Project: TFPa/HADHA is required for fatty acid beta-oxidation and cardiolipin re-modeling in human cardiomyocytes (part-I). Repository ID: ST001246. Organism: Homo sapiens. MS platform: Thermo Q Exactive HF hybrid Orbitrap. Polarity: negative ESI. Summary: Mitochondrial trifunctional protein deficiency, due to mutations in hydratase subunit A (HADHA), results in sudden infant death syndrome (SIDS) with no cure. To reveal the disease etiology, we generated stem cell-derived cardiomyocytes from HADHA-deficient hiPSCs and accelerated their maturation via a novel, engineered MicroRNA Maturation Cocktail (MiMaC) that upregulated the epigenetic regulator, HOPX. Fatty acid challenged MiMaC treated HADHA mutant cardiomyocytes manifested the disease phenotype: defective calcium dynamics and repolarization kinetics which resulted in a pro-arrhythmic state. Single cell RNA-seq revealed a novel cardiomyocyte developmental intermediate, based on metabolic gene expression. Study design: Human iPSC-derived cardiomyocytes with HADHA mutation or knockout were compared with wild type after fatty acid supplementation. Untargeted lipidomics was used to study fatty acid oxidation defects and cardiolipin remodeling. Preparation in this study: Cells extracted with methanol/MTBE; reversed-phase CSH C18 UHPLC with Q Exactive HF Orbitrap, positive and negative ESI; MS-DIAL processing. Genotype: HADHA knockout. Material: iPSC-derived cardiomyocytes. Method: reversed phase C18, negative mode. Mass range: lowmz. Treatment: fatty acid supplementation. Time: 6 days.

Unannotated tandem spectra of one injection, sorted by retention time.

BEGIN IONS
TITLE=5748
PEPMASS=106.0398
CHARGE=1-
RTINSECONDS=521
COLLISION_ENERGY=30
76.3714 39
85.7542 32
88.5375 30
106.0399 999
END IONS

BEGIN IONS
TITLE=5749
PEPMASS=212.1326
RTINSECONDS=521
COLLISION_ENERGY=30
92.0493 318
136.0427 217
141.0005 308
146.0966 468
148.1122 999
156.0116 213
212.1361 76
END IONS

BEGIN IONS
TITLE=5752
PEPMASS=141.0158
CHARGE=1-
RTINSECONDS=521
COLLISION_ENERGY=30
81.0647 905
88.0909 905
96.0531 836
99.8773 838
101.8950 938
104.1134 852
111.9368 980
113.1065 959
129.0239 999
132.9469 834
END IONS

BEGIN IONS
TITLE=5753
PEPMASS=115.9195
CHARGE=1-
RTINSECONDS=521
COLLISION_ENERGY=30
89.0134 310
99.9246 209
115.9194 999
END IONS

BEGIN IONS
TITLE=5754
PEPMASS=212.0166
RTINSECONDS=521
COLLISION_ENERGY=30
92.0493 277
134.0270 53
136.0426 229
141.0005 308
146.0964 450
148.1122 999
156.0116 182
212.0129 77
END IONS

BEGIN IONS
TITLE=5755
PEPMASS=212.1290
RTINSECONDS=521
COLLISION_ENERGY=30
92.0493 260
136.0426 231
141.0004 280
146.0964 441
148.1122 999
156.0116 189
END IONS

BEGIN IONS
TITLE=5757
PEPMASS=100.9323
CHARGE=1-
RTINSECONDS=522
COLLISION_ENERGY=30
99.9246 555
100.9323 999
END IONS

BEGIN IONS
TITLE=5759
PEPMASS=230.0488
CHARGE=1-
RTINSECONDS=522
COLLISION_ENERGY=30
111.1328 338
112.1574 322
112.5138 372
184.0418 999
212.0744 349
END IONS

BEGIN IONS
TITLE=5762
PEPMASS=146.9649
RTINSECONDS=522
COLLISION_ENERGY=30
81.8087 980
97.3869 994
103.0561 999
END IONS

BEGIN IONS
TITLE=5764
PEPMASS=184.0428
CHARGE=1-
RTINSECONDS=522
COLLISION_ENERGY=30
76.9688 32
94.9792 32
127.0959 7
157.0512 13
164.0167 8
166.0321 131
182.0271 14
184.0428 999
END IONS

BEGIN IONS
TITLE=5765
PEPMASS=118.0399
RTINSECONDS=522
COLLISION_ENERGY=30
91.0292 265
100.9250 265
113.9510 133
118.0403 999
END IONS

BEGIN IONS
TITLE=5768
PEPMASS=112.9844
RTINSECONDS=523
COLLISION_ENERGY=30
75.2838 871
100.3850 999
END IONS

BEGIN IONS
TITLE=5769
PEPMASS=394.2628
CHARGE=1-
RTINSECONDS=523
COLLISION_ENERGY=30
129.9202 855
130.9953 844
164.8980 918
269.7544 863
302.3747 978
327.9477 999
END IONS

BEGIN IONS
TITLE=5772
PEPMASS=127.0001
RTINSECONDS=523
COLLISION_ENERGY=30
70.4115 766
73.5419 999
77.9630 906
102.8061 844
END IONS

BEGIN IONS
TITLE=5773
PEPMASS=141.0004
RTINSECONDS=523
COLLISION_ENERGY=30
89.1098 845
92.4093 894
96.2077 940
128.3802 999
END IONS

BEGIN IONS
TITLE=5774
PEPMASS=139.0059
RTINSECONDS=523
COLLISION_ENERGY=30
72.0373 44
82.0880 47
96.9588 999
139.0062 347
END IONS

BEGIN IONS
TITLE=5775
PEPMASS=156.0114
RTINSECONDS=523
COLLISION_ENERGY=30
79.9798 18
88.0025 14
92.0493 374
129.0448 21
156.0115 999
END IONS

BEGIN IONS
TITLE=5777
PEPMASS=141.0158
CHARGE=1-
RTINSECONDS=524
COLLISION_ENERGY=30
75.4969 558
77.1686 395
85.7908 458
141.0195 999
END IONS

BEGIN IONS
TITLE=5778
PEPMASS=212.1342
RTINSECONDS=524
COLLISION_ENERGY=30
92.0493 354
134.0266 55
136.0424 229
141.0005 295
146.0965 429
148.1121 999
156.0118 188
END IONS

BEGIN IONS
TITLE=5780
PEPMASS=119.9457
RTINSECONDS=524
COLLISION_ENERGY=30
120.0555 999
END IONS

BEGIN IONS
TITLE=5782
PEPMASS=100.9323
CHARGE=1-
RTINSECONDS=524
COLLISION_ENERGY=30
83.9298 5
91.0363 5
100.9323 999
END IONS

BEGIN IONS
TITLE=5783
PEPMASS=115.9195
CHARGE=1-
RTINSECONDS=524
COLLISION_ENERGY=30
89.0133 316
99.9248 237
115.9196 999
END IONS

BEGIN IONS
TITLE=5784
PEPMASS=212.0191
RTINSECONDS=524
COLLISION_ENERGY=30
92.0493 283
134.0268 60
136.0427 219
141.0004 306
146.0965 457
148.1121 999
156.0113 221
END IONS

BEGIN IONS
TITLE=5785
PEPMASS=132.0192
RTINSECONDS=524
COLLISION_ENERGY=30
70.2132 376
77.0133 999
90.4193 406
91.0285 739
END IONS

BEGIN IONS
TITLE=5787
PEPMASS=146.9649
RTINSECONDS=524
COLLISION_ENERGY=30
71.5018 955
79.5468 896
88.9660 999
112.9294 923
END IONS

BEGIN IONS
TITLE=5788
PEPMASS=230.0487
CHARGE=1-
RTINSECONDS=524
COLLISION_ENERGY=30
104.4425 209
109.4742 230
151.3653 260
176.6841 250
184.0434 435
217.5723 999
END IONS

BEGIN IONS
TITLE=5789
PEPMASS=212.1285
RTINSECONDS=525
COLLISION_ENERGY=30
92.0493 247
136.0426 178
141.0005 260
146.0964 467
148.1122 999
156.0115 177
END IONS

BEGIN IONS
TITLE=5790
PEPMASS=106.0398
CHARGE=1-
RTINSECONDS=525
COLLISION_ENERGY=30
106.0398 999
END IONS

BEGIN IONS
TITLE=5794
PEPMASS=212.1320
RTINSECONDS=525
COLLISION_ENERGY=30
92.0492 294
136.0427 223
141.0004 331
146.0965 458
148.1122 999
156.0114 207
END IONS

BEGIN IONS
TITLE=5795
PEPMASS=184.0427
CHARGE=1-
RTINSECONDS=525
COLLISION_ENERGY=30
72.9297 8
76.9688 67
94.9790 44
113.9250 7
166.0321 143
182.0273 15
184.0428 999
END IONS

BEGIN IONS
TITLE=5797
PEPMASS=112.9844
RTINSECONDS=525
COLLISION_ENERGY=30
72.9651 999
74.2350 899
END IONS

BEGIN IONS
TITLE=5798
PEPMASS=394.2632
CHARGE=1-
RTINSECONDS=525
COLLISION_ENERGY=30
81.3871 303
99.3510 272
99.6914 362
119.8060 327
217.5739 999
246.8938 320
END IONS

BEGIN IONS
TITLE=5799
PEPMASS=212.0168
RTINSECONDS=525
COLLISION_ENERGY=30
92.0493 296
134.0266 62
136.0428 206
141.0003 299
146.0965 445
148.1121 999
156.0115 192
END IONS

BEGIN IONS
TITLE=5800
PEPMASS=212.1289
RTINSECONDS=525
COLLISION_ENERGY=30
92.0493 276
134.0272 58
136.0426 218
141.0006 304
146.0966 471
148.1121 999
156.0113 207
END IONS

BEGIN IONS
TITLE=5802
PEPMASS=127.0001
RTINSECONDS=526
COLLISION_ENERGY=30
92.6306 999
END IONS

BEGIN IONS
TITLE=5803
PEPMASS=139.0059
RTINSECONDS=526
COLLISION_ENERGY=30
96.9589 999
119.8389 46
129.1010 49
139.0058 453
END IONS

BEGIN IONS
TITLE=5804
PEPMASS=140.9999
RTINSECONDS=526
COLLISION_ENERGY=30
97.2383 849
98.2150 999
98.9547 756
101.8935 786
133.2132 831
END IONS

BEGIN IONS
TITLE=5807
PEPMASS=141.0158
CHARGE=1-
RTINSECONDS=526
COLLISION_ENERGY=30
73.9657 419
107.9917 426
141.0188 999
END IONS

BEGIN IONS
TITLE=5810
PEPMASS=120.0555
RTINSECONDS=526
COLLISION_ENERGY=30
74.0125 54
74.9502 47
83.0893 57
83.0947 54
89.1106 66
109.9137 55
110.8632 60
120.0556 999
END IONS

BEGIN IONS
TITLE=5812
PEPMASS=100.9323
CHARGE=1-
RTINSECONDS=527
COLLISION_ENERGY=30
99.9246 619
100.9324 999
END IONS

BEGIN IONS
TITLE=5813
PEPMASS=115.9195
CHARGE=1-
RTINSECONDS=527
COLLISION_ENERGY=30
79.1137 66
89.0133 399
99.9247 163
115.9194 999
END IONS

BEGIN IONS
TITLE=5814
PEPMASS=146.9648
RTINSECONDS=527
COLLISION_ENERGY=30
94.4855 737
99.1935 995
120.5955 999
END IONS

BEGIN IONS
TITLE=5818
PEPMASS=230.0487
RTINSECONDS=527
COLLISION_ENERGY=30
72.2451 918
99.9213 977
124.5138 977
170.9411 999
END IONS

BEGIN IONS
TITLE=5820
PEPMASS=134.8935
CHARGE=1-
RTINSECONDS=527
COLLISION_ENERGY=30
99.9243 10
134.8935 999
END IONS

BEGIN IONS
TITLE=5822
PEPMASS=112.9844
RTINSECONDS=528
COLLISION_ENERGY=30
73.8105 999
80.6548 955
END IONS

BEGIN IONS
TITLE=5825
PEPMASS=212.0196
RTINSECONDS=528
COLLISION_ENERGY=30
92.0493 279
136.0426 201
141.0005 286
146.0966 427
148.1122 999
156.0113 173
END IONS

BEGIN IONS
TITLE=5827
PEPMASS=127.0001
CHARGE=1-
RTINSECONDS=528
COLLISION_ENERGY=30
71.4279 705
74.5512 999
87.3096 895
90.7684 822
END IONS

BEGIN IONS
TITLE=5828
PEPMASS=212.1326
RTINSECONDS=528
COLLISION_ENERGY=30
92.0493 303
134.0267 58
136.0427 212
141.0004 291
146.0965 464
148.1121 999
156.0113 197
END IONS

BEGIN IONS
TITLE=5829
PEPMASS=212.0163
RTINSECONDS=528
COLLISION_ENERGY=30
92.0492 323
134.0267 55
136.0425 214
141.0003 308
146.0965 483
148.1121 999
156.0115 207
END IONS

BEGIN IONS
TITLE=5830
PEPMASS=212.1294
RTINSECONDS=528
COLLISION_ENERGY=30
92.0493 307
134.0267 52
136.0426 237
141.0004 293
146.0965 466
148.1121 999
156.0115 231
END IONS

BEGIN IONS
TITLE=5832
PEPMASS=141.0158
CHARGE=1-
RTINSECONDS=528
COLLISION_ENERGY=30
85.3274 881
93.0253 999
100.0619 860
END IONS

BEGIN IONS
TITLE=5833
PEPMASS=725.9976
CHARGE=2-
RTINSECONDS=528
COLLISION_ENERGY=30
152.9947 167
279.2329 863
280.2368 156
281.2486 999
282.2520 207
415.2265 140
416.2300 31
417.2408 70
END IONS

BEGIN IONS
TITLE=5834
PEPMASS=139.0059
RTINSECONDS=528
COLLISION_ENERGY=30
72.9927 29
94.0410 35
96.9588 999
139.0063 362
END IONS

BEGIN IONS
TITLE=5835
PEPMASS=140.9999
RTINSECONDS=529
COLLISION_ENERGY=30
80.5056 844
93.7966 967
114.3093 999
116.2798 931
130.8653 895
END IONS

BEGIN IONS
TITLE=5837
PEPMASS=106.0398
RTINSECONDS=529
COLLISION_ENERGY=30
102.6024 36
106.0399 999
END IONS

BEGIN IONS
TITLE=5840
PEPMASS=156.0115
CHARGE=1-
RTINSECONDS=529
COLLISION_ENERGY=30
78.9721 15
79.9799 17
92.0493 340
101.0132 10
129.0443 17
156.0115 999
END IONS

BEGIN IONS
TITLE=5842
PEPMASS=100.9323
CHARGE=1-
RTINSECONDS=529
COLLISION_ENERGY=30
99.9246 700
100.9323 999
101.0588 6
END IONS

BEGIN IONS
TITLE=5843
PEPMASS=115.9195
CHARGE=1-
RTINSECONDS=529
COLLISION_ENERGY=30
89.0134 354
99.9249 135
115.9194 999
END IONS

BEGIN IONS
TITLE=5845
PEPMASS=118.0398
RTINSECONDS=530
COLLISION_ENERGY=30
91.0288 564
100.9240 202
118.0396 999
END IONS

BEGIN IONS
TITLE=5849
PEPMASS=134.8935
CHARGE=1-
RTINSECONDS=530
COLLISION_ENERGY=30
70.0891 5
99.9245 25
124.9701 5
134.8936 999
END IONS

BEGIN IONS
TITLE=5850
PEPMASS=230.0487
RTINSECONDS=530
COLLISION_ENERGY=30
92.0089 642
184.0423 999
218.8500 722
220.7109 989
END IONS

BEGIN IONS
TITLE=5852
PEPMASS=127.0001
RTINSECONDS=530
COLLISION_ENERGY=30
82.7698 883
85.0229 999
END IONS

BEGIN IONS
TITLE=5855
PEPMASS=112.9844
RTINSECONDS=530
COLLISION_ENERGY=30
71.0862 852
95.9516 999
END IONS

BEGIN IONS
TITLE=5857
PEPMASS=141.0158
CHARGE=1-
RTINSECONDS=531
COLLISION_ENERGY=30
81.6066 617
141.0198 999
END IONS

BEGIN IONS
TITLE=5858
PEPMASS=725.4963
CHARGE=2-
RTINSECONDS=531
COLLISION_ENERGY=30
78.9580 28
152.9949 193
279.2330 869
280.2365 180
281.2486 999
282.2521 190
415.2256 127
416.2311 34
417.2412 88
594.3815 29
END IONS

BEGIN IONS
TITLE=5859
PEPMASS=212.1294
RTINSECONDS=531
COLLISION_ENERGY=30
92.0493 278
134.0270 68
136.0428 218
141.0005 328
146.0965 445
148.1121 999
156.0117 212
END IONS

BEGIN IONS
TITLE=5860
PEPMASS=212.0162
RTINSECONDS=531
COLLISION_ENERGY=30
92.0493 312
136.0426 232
141.0004 307
146.0965 472
148.1121 999
156.0115 179
END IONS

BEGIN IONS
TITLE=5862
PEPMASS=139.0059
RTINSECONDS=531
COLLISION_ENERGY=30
96.9589 999
107.5994 33
139.0057 330
END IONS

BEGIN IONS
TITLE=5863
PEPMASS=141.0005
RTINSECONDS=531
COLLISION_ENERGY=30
80.8470 999
92.6890 930
109.8974 992
END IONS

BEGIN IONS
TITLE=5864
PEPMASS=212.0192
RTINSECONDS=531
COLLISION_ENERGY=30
92.0492 270
136.0428 217
141.0004 297
146.0966 442
148.1121 999
156.0114 189
END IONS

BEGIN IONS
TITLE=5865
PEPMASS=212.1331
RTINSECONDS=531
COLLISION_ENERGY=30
92.0493 278
134.0271 54
136.0428 225
141.0004 308
146.0965 413
148.1121 999
156.0114 221
END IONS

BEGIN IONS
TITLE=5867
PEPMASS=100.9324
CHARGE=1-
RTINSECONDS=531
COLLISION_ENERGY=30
99.9245 734
100.9323 999
END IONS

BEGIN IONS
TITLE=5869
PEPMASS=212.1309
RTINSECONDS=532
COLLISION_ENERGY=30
92.0493 270
134.0272 62
136.0427 215
141.0004 291
146.0965 415
148.1122 999
156.0115 197
END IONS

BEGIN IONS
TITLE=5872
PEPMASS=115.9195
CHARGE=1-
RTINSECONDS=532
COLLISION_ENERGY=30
89.0134 602
99.9243 138
103.9264 78
115.9195 999
END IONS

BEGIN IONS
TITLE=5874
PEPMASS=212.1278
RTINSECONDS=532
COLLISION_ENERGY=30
92.0493 296
136.0427 215
141.0005 339
146.0965 489
148.1121 999
156.0114 219
END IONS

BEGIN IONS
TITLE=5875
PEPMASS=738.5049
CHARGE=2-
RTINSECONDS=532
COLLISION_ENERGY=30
78.9577 34
152.9946 182
279.2331 999
280.2366 188
281.2485 603
282.2520 113
307.2648 516
308.2681 89
415.2268 106
417.2399 39
END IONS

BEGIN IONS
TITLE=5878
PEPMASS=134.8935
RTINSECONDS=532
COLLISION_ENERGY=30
99.9247 16
134.8936 999
END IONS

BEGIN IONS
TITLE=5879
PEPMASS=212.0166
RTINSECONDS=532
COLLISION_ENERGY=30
92.0493 259
136.0426 225
141.0004 269
146.0965 419
148.1121 999
156.0115 204
212.0127 71
END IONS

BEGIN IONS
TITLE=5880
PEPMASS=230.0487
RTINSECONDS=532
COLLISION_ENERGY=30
78.6476 754
153.3794 605
166.6343 603
184.0429 813
220.7166 999
END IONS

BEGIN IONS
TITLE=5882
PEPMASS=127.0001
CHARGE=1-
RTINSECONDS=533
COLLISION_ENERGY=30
74.0862 922
114.1223 986
120.0616 999
124.8463 999
END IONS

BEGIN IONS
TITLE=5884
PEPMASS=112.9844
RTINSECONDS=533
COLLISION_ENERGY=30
81.0544 999
82.1788 926
98.1708 879
105.0874 887
END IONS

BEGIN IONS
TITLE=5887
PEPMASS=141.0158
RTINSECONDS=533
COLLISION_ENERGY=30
83.5472 902
122.7106 999
END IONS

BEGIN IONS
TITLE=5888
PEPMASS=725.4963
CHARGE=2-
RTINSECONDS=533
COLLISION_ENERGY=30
78.9578 42
152.9948 191
279.2330 918
280.2361 169
281.2486 999
282.2517 218
415.2255 148
416.2282 37
417.2416 117
594.3791 28
END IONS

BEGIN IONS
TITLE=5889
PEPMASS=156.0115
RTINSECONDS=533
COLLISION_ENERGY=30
78.9721 21
79.9798 16
92.0493 387
129.0449 23
156.0115 999
END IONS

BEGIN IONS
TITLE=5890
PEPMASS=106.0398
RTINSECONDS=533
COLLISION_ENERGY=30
70.3075 35
75.8912 32
106.0398 999
END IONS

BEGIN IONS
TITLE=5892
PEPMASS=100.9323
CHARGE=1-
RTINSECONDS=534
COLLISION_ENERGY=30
99.9245 632
100.9323 999
END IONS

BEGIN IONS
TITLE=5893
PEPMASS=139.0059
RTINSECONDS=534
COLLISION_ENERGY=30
74.6391 33
82.3892 33
96.9589 999
139.0058 418
END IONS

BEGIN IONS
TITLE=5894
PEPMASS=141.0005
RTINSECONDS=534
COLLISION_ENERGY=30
72.6149 999
76.7070 863
END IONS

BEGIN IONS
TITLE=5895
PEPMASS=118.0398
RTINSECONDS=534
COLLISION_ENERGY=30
82.9927 110
91.0287 652
100.9247 211
115.8946 95
118.0399 999
END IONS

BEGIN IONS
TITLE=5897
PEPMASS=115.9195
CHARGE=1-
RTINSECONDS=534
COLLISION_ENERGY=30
89.0132 288
99.9245 228
112.1041 49
115.9196 999
END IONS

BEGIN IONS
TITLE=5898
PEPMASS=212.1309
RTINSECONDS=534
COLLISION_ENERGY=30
92.0492 289
134.0269 56
136.0426 212
141.0005 292
146.0965 444
148.1122 999
156.0116 224
END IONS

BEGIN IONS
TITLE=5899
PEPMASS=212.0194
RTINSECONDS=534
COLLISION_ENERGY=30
92.0493 280
136.0426 198
141.0004 313
146.0965 476
148.1121 999
156.0113 188
END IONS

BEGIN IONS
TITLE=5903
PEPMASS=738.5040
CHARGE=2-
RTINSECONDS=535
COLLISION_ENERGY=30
78.9579 31
152.9945 162
215.5375 83
279.2333 999
281.2486 505
307.2641 429
307.3009 31
309.2811 63
415.2249 138
443.2595 37
END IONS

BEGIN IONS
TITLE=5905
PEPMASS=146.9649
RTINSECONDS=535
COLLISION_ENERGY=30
71.7028 999
98.2430 975
END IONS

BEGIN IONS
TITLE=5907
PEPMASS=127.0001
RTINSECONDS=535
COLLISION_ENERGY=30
99.2563 999
END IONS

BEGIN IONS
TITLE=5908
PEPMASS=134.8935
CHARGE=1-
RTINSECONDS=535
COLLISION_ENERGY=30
99.9248 21
102.1403 10
132.9306 9
134.8936 999
END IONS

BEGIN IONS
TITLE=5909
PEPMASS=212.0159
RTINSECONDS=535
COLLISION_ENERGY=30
92.0492 259
136.0427 203
141.0005 269
146.0965 462
148.1121 999
156.0116 220
END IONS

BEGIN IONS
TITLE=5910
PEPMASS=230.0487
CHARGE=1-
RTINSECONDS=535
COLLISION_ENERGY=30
79.9779 612
86.7866 568
89.9678 589
98.2920 584
184.0431 696
220.7254 999
END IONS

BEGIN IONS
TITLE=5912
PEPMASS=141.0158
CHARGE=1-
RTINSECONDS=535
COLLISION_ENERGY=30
72.9460 889
73.8860 906
86.0912 809
88.9211 832
96.0861 740
102.9732 923
124.0816 999
127.1220 925
130.8628 896
135.8699 766
END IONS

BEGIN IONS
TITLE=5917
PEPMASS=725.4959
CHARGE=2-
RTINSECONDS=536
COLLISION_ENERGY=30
152.9952 190
215.6758 98
279.2329 959
280.2342 38
281.2486 999
282.2512 42
305.2497 29
415.2271 89
417.2408 107
994.4048 26
END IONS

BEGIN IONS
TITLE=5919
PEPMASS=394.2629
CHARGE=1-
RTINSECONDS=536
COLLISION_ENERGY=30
75.4938 515
95.1787 567
105.4935 522
220.3267 999
END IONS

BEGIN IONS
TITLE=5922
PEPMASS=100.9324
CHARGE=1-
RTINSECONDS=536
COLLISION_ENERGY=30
99.9246 629
100.9324 999
END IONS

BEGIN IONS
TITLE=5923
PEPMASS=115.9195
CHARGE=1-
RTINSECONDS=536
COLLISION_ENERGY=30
73.0150 55
89.0133 279
99.9246 251
115.9195 999
END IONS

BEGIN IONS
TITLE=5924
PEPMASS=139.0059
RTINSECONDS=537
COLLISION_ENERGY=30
75.5051 36
96.9588 999
139.0057 288
END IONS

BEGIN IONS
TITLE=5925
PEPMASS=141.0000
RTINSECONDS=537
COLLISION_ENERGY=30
89.5086 999
105.7685 832
116.6498 934
END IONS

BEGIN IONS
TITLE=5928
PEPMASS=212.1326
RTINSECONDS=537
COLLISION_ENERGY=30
92.0493 263
134.0270 54
136.0427 196
141.0004 279
146.0966 388
148.1122 999
156.0116 174
END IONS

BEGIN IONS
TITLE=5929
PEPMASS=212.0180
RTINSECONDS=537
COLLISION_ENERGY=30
92.0493 282
134.0275 60
136.0426 187
141.0003 269
146.0965 413
148.1121 999
156.0116 195
END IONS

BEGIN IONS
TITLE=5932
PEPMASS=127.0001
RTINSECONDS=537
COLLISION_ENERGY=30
79.4791 999
85.4329 997
122.1492 879
END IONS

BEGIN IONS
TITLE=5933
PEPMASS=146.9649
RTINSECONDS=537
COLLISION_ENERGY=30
97.6009 999
END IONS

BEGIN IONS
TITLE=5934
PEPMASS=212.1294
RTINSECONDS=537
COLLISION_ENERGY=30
92.0493 290
134.0266 55
136.0426 195
141.0004 300
146.0964 416
148.1122 999
156.0115 196
END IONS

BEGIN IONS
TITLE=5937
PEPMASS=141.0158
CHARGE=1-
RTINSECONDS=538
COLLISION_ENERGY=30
84.4836 861
104.9549 954
107.1316 991
118.6243 999
END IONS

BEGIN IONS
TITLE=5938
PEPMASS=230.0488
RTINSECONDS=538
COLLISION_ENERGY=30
82.0484 560
124.1246 661
184.0432 831
220.2156 999
END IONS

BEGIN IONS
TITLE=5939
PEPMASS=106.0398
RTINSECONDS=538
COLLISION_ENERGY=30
93.1109 30
93.7776 30
106.0399 999
END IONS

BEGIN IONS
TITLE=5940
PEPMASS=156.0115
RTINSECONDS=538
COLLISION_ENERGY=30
78.9722 15
88.0026 16
92.0493 404
103.8659 10
104.0802 10
119.1026 11
156.0115 999
END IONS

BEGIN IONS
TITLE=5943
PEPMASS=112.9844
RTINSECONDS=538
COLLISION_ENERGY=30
82.1823 999
95.2824 869
END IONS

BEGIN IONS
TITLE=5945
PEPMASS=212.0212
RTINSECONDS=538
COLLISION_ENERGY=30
92.0493 274
134.0263 65
136.0426 178
141.0003 297
146.0965 461
148.1122 999
156.0115 201
END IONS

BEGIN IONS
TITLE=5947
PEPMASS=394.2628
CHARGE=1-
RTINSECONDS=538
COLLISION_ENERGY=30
70.0610 688
143.3215 723
214.9247 670
220.3142 999
220.6723 769
246.8135 689
END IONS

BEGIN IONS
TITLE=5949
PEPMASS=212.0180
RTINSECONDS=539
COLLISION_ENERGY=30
92.0493 302
134.0270 55
136.0428 211
141.0004 302
146.0964 416
148.1121 999
156.0115 200
END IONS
